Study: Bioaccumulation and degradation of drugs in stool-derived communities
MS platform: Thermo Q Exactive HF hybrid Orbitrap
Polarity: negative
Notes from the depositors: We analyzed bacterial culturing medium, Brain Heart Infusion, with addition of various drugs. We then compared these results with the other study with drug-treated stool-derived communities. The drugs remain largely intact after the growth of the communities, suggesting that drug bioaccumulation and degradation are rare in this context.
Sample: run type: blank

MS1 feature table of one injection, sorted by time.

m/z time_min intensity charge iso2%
285.979 0.92 2.5e4 - -
137.990 0.92 5.8e4 - -
262.942 0.92 4.3e4 - -
184.007 0.92 3.5e4 - -
325.031 0.92 3.2e4 - -
264.947 0.92 3.2e4 - -
393.019 0.92 3.0e4 - -
259.119 0.92 2.4e4 - -
401.025 0.93 4.6e4 - -
166.050 0.93 4.1e4 - -
199.097 0.93 3.5e4 - -
225.061 0.93 3.5e4 - -
327.161 0.93 2.9e4 - -
270.923 0.93 2.8e4 - -
145.014 0.93 3.8e4 - -
91.029 0.93 2.7e4 - -
190.976 0.94 4.6e4 - -
298.879 0.94 3.1e4 - -
307.856 0.94 2.8e4 - -
319.021 0.94 4.1e4 - -
215.051 0.94 4.0e4 - -
96.008 0.94 3.9e4 - -
435.028 0.94 3.4e4 - -
269.022 0.94 3.2e4 - -
155.873 0.94 2.9e4 - -
275.880 0.94 2.5e4 - -
137.024 0.95 1.3e5 - -
109.010 0.95 4.9e4 - -
194.924 0.95 3.9e4 - -
345.018 0.95 3.8e4 - -
285.037 0.95 3.5e4 - -
295.021 0.95 3.4e4 - -
124.954 0.95 3.2e4 - -
207.931 0.95 7.5e4 - -
129.936 0.95 7.4e4 - -
190.878 0.95 4.3e4 - -
150.001 0.95 4.1e4 - -
437.024 0.95 3.7e4 - -
359.033 0.95 3.4e4 - -
381.036 0.95 3.1e4 - -
229.010 0.96 5.6e4 - -
243.006 0.96 3.7e4 - -
317.043 0.96 3.6e4 - -
129.975 0.96 3.2e4 - -
249.019 0.97 3.7e4 - -
451.039 0.97 3.5e4 - -
409.031 0.97 3.2e4 - -
399.027 0.97 2.8e4 - -
98.906 0.97 3.1e4 - -
165.074 0.98 3.8e4 - -
243.087 0.98 3.2e4 - -
401.042 0.98 3.1e4 - -
161.002 0.98 2.8e4 - -
161.842 0.98 3.7e4 - -
298.943 0.98 3.7e4 - -
235.908 0.98 3.4e4 - -
339.027 0.98 3.2e4 - -
461.044 0.98 2.6e4 - -
188.949 0.99 1.1e5 - -
115.020 0.99 6.4e4 - -
345.038 0.99 3.5e4 - -
427.041 0.99 2.9e4 - -
425.025 0.99 2.6e4 - -
171.946 0.99 6.6e4 - -
221.082 0.99 6.6e4 - -
178.920 0.99 5.8e4 - -
276.018 0.99 5.2e4 - -
144.959 0.99 4.1e4 - -
379.022 0.99 3.3e4 - -
185.002 0.99 3.2e4 - -
334.997 0.99 3.0e4 - -
326.830 0.99 2.9e4 - -
449.044 0.99 2.7e4 - -
229.156 0.99 2.6e4 - -
147.006 0.99 2.6e4 - -
112.964 1.00 1.7e5 - -
90.987 1.00 6.5e4 - -
183.007 1.00 4.2e4 - -
343.021 1.00 4.1e4 - -
80.974 1.00 3.9e4 - -
367.021 1.00 3.9e4 - -
329.043 1.00 2.9e4 - -
431.033 1.00 2.5e4 - -
137.024 1.00 1.3e5 - -
254.990 1.00 4.5e4 - -
609.558 1.00 3.3e4 - -
223.908 1.00 3.2e4 - -
433.048 1.00 3.1e4 - -
363.009 1.00 2.8e4 - -
82.040 1.00 2.6e4 - -
99.044 1.01 1.3e5 - -
399.046 1.01 3.4e4 - -
233.970 1.01 3.3e4 - -
433.012 1.01 3.2e4 - -
163.839 1.01 3.1e4 - -
151.039 1.01 3.0e4 - -
216.944 1.01 2.0e5 - -
252.994 1.01 4.8e4 - -
208.912 1.01 3.8e4 - -
257.947 1.01 3.7e4 - -
180.027 1.01 3.3e4 - -
395.015 1.01 2.9e4 - -
243.087 1.01 2.7e4 - -
206.915 1.02 1.4e5 - -
185.006 1.02 5.9e4 - -
388.841 1.02 4.4e4 - -
169.086 1.02 4.0e4 - -
233.936 1.02 3.9e4 - -
174.977 1.02 3.7e4 - -
211.022 1.02 3.4e4 - -
197.002 1.02 3.0e4 - -
288.965 1.02 2.9e4 - -
234.158 1.02 2.6e4 - -
99.008 1.02 1.1e5 - -
132.923 1.02 6.4e4 - -
377.024 1.02 3.5e4 - -
71.013 1.02 2.6e4 - -
221.842 1.03 3.8e4 - -
159.102 1.03 3.1e4 - -
172.954 1.03 2.9e4 - -
284.932 1.03 4.0e4 - -
265.031 1.03 3.8e4 - -
223.900 1.03 3.0e4 - -
423.029 1.03 2.4e4 - -
347.016 1.04 3.6e4 - -
359.016 1.04 3.2e4 - -
247.020 1.04 3.2e4 - -
124.954 1.04 3.2e4 - -
349.030 1.04 3.1e4 - -
336.993 1.04 3.1e4 - -
102.931 1.04 2.2e4 - -
215.056 1.04 5.0e4 - -
206.988 1.04 3.8e4 - -
261.018 1.04 3.0e4 - -
84.990 1.04 2.8e4 - -
391.023 1.04 2.5e4 - -
263.014 1.05 5.1e4 - -
227.056 1.05 3.7e4 - -
192.932 1.05 2.6e4 - -
169.050 1.05 7.2e4 - -
203.013 1.05 4.9e4 - -
264.992 1.05 4.3e4 - -
235.908 1.05 3.6e4 - -
431.016 1.05 3.4e4 - -
107.012 1.05 3.4e4 - -
109.029 1.05 3.2e4 - -
283.001 1.05 3.0e4 - -
245.067 1.05 3.0e4 - -
61.996 1.05 2.8e4 - -
449.025 1.05 2.7e4 - -
166.996 1.05 2.6e4 - -
200.034 1.05 2.3e4 - -
349.867 1.06 7.0e4 - -
157.011 1.06 5.7e4 - -
171.102 1.06 3.9e4 - -
242.907 1.06 3.5e4 - -
275.906 1.06 3.2e4 - -
258.819 1.06 2.8e4 - -
243.007 1.07 4.0e4 - -
401.025 1.07 3.5e4 - -
192.993 1.07 2.8e4 - -
149.994 1.07 6.8e4 - -
90.988 1.07 5.9e4 - -
163.897 1.07 4.7e4 - -
159.029 1.07 3.2e4 - -
199.097 1.07 3.0e4 - -
249.019 1.08 4.1e4 - -
77.004 1.08 3.8e4 - -
267.026 1.08 3.5e4 - -
100.953 1.08 3.2e4 - -
397.014 1.08 3.1e4 - -
298.943 1.08 3.0e4 - -
162.998 1.08 3.0e4 - -
180.027 1.08 3.0e4 - -
61.978 1.08 2.8e4 - -
142.928 1.08 2.8e4 - -
273.891 1.08 2.4e4 - -
326.903 1.08 3.7e4 - -
383.034 1.08 3.7e4 - -
145.007 1.08 3.3e4 - -
451.040 1.08 2.5e4 - -
190.977 1.09 4.4e4 - -
217.013 1.09 3.6e4 - -
203.056 1.09 3.4e4 - -
183.848 1.09 3.3e4 - -
255.007 1.09 3.1e4 - -
148.021 1.09 3.0e4 - -
373.031 1.09 2.6e4 - -
122.032 1.09 2.6e4 - -
333.839 1.09 2.4e4 - -
139.000 1.09 3.5e4 - -
112.992 1.09 2.9e4 - -
189.076 1.09 2.7e4 - -
325.011 1.10 3.3e4 - -
399.027 1.10 3.2e4 - -
229.072 1.10 3.0e4 - -
401.006 1.10 2.9e4 - -
113.007 1.10 1.8e5 - -
163.839 1.10 3.3e4 - -
609.558 1.10 3.2e4 - -
112.989 1.11 5.2e4 - -
163.021 1.11 3.2e4 - -
213.040 1.11 5.7e4 - -
399.010 1.11 4.1e4 - -
320.999 1.11 3.4e4 - -
375.845 1.11 3.2e4 - -
333.000 1.11 3.0e4 - -
425.025 1.11 2.7e4 - -
142.992 1.11 2.4e4 - -
124.954 1.12 4.4e4 - -
377.024 1.12 3.5e4 - -
171.102 1.12 2.9e4 - -
166.996 1.12 2.8e4 - -
182.006 1.12 2.7e4 - -
427.022 1.12 2.6e4 - -
130.059 1.12 2.3e4 - -
315.009 1.12 3.5e4 - -
367.021 1.12 3.5e4 - -
435.028 1.12 3.1e4 - -
232.879 1.12 2.7e4 - -
234.158 1.12 2.5e4 - -
391.002 1.12 2.3e4 - -
192.933 1.13 2.6e4 - -
417.018 1.13 3.3e4 - -
242.990 1.13 2.9e4 - -
149.024 1.13 2.9e4 - -
381.036 1.13 2.8e4 - -
184.993 1.13 2.6e4 - -
285.909 1.14 7.0e4 - -
312.172 1.14 3.6e4 - -
267.026 1.14 3.4e4 - -
157.086 1.14 3.2e4 - -
201.018 1.14 3.1e4 - -
297.017 1.14 2.9e4 - -
363.009 1.14 2.7e4 - -
233.024 1.14 3.0e4 - -
98.906 1.14 2.8e4 - -
116.920 1.15 1.1e5 - -
80.974 1.15 3.1e4 - -
225.015 1.15 2.8e4 - -
325.011 1.15 2.7e4 - -
109.029 1.15 2.7e4 - -
68.984 1.15 2.3e4 - -
137.024 1.16 1.2e5 - -
68.013 1.16 4.9e4 - -
293.025 1.16 4.3e4 - -
253.827 1.16 3.9e4 - -
315.009 1.16 3.6e4 - -
161.002 1.16 3.6e4 - -
383.051 1.16 3.4e4 - -
327.027 1.16 3.2e4 - -
387.010 1.16 3.2e4 - -
198.954 1.16 2.9e4 - -
104.953 1.16 3.2e4 - -
273.891 1.16 3.2e4 - -
200.034 1.16 3.1e4 - -
295.041 1.16 3.0e4 - -
250.884 1.16 3.0e4 - -
127.003 1.17 8.1e4 - -
292.204 1.17 3.1e4 - -
128.071 1.17 3.0e4 - -
215.092 1.17 2.9e4 - -
212.916 1.17 2.7e4 - -
83.024 1.17 2.7e4 - -
385.012 1.17 2.7e4 - -
171.030 1.17 1.0e5 - -
65.014 1.17 4.1e4 - -
465.019 1.17 3.4e4 - -
148.021 1.17 3.3e4 - -
82.040 1.17 3.2e4 - -
389.006 1.17 3.1e4 - -
182.006 1.17 2.3e4 - -
113.006 1.18 2.0e5 - -
213.015 1.18 6.3e4 - -
379.040 1.18 4.1e4 - -
164.035 1.18 3.6e4 - -
293.006 1.18 3.6e4 - -
84.990 1.18 3.5e4 - -
433.031 1.18 3.3e4 - -
161.842 1.18 3.2e4 - -
159.102 1.18 3.2e4 - -
242.907 1.18 3.0e4 - -
252.994 1.18 2.9e4 - -
169.008 1.18 2.7e4 - -
479.034 1.18 2.3e4 - -
187.928 1.18 3.5e4 - -
183.007 1.18 3.4e4 - -
289.029 1.18 3.1e4 - -
278.188 1.18 3.1e4 - -
233.971 1.18 2.9e4 - -
461.044 1.18 2.8e4 - -
112.990 1.19 6.4e4 - -
347.034 1.19 5.3e4 - -
127.051 1.19 4.4e4 - -
190.976 1.19 4.0e4 - -
295.021 1.19 3.7e4 - -
383.034 1.19 3.4e4 - -
140.996 1.19 3.1e4 - -
359.016 1.19 3.1e4 - -
296.999 1.19 3.0e4 - -
443.053 1.19 2.4e4 - -
137.024 1.19 1.0e5 - -
177.903 1.19 5.1e4 - -
415.022 1.19 5.0e4 - -
399.027 1.19 4.3e4 - -
158.938 1.19 3.8e4 - -
368.999 1.19 3.2e4 - -
242.990 1.19 3.0e4 - -
199.097 1.19 2.8e4 - -
329.043 1.19 2.7e4 - -
453.019 1.19 2.7e4 - -
215.051 1.20 3.8e4 - -
151.039 1.20 3.3e4 - -
235.908 1.20 3.3e4 - -
158.987 1.20 3.2e4 - -
326.188 1.20 3.1e4 - -
112.981 1.20 9.1e4 - -
431.016 1.20 3.1e4 - -
298.943 1.20 2.9e4 - -
102.019 1.21 3.2e4 - -
451.039 1.21 3.1e4 - -
345.038 1.21 2.9e4 - -
175.061 1.21 1.3e5 - -
334.997 1.21 3.8e4 - -
92.025 1.21 3.7e4 - -
183.848 1.21 3.6e4 - -
353.005 1.21 2.8e4 - -
192.932 1.21 2.8e4 - -
243.932 1.22 5.2e4 - -
285.037 1.22 3.5e4 - -
201.076 1.22 3.4e4 - -
197.003 1.22 3.4e4 - -
185.003 1.22 3.2e4 - -
178.993 1.22 3.2e4 - -
162.017 1.22 2.9e4 - -
355.003 1.22 2.8e4 - -
234.158 1.22 2.6e4 - -
202.928 1.22 1.3e5 - -
192.899 1.22 1.2e5 - -
128.009 1.22 6.3e4 - -
147.066 1.22 3.6e4 - -
275.906 1.22 3.1e4 - -
357.018 1.22 2.8e4 - -
451.022 1.22 2.3e4 - -
389.025 1.22 2.3e4 - -
227.868 1.23 3.3e4 - -
379.022 1.23 3.2e4 - -
345.018 1.23 3.1e4 - -
98.906 1.23 2.8e4 - -
122.975 1.23 2.8e4 - -
69.005 1.23 2.6e4 - -
138.019 1.24 1.3e5 - -
194.896 1.24 4.2e4 - -
389.006 1.24 3.7e4 - -
272.883 1.24 3.6e4 - -
169.086 1.24 3.6e4 - -
255.007 1.24 3.5e4 - -
144.041 1.24 2.9e4 - -
61.978 1.24 2.8e4 - -
188.949 1.24 2.6e4 - -
409.031 1.24 2.6e4 - -
162.998 1.24 3.7e4 - -
377.044 1.24 3.6e4 - -
118.924 1.24 3.1e4 - -
349.049 1.24 2.8e4 - -
401.006 1.24 2.7e4 - -
463.023 1.24 2.6e4 - -
229.009 1.25 5.0e4 - -
269.022 1.25 4.1e4 - -
153.030 1.25 3.7e4 - -
336.993 1.25 3.7e4 - -
183.007 1.25 3.6e4 - -
258.819 1.25 3.5e4 - -
293.006 1.25 3.3e4 - -
419.016 1.25 3.2e4 - -
248.999 1.25 3.1e4 - -
275.014 1.25 2.7e4 - -
461.044 1.25 2.5e4 - -
80.916 1.25 2.4e4 - -
224.909 1.25 2.3e4 - -
315.833 1.25 1.6e5 - -
238.995 1.25 4.6e4 - -
297.018 1.25 3.5e4 - -
171.102 1.25 3.3e4 - -
359.016 1.25 3.0e4 - -
126.019 1.25 2.9e4 - -
206.789 1.25 2.8e4 - -
326.188 1.25 2.5e4 - -
239.903 1.26 5.7e4 - -
349.030 1.26 3.5e4 - -
94.029 1.26 2.8e4 - -
339.027 1.26 2.7e4 - -
104.953 1.26 2.5e4 - -
191.928 1.26 4.4e4 - -
90.999 1.26 2.6e4 - -
185.926 1.27 5.1e4 - -
144.045 1.27 4.2e4 - -
165.074 1.27 4.0e4 - -
391.023 1.27 3.0e4 - -
325.011 1.27 4.2e4 - -
